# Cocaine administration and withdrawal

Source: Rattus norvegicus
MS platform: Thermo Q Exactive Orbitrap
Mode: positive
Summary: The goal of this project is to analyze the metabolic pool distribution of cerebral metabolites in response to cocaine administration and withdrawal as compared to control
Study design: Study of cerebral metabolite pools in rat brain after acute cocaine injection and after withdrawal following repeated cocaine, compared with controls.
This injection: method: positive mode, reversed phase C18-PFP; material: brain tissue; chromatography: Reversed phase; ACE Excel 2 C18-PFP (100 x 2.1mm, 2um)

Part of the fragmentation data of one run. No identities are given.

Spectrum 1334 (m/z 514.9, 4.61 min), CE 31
# peak_mz	Height [%]
504.5	68
416.2	48
398.7	99
394.6	54
389.9	49
383.5	62
380.9	49
372.3	100
363.4	48
361.7	47
350.6	77
344.0	53
339.7	76
328.6	68
317.8	55
314.8	38
295.6	49
221.2	65

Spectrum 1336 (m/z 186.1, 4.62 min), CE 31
# peak_mz	Height [%]
170.1	5
169.1	34
168.2	33
167.0	80
158.2	6
157.0	21
154.0	7
153.1	12
149.1	13
143.2	7
141.1	6
140.1	8
139.1	10
126.1	12
125.1	5
123.1	6
111.1	7
110.1	100

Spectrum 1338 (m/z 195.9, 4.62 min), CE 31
# peak_mz	Height [%]
179.1	5
178.1	15
177.1	13
168.2	5
167.2	6
164.0	100
163.2	27
154.1	18
153.1	3
152.1	2
151.1	19
150.1	4
149.1	7
139.2	3
138.2	4
137.1	9
135.1	5
89.0	3

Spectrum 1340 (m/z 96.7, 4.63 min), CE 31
# peak_mz	Height [%]
79.1	36
69.2	100
68.2	13
67.1	6
55.1	56

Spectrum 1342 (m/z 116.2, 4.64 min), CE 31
# peak_mz	Height [%]
84.1	12
71.2	2
70.1	100

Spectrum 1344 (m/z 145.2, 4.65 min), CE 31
# peak_mz	Height [%]
127.1	53
103.2	5
99.2	4
86.1	6
85.1	100

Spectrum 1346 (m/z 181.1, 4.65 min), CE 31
# peak_mz	Height [%]
163.1	9
162.0	4
161.0	2
149.0	20
136.1	2
135.1	24
134.1	100
133.2	62
132.2	4

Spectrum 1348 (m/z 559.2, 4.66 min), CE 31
# peak_mz	Height [%]
546.6	65
416.1	81
407.4	65
398.7	68
394.7	66
377.1	62
372.3	96
354.8	80
350.7	81
344.2	76
329.3	65
328.6	100
317.9	85
306.9	65
300.2	65
295.5	73
273.4	62
221.1	62

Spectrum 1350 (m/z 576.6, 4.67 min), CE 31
# peak_mz	Height [%]
560.8	95
552.1	53
416.2	85
398.7	81
389.7	66
383.7	65
372.6	100
363.4	54
361.7	99
354.8	87
350.8	82
349.9	65
344.0	60
339.6	63
328.7	56
320.5	51
317.5	53
306.8	63

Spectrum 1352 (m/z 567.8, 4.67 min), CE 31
# peak_mz	Height [%]
416.3	69
398.6	50
383.8	77
372.4	65
371.1	46
354.9	54
350.9	65
349.9	61
344.1	64
329.7	48
328.7	50
317.8	70
307.0	48
300.3	71
285.4	67
271.0	51
222.2	100
221.1	50

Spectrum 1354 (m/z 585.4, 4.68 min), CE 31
# peak_mz	Height [%]
560.8	48
407.5	49
398.7	66
394.6	48
377.0	77
372.6	95
361.6	86
354.8	59
350.8	88
344.0	64
339.7	100
329.5	65
328.6	89
317.6	100
314.6	46
295.8	67
271.0	59
221.1	55

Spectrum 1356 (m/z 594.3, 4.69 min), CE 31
# peak_mz	Height [%]
578.4	42
569.7	46
398.7	61
383.6	45
372.6	73
361.8	73
354.8	51
350.8	86
349.7	40
339.8	100
328.6	77
317.7	52
300.3	40
295.7	47
285.5	42
251.7	45
243.0	40
221.1	55
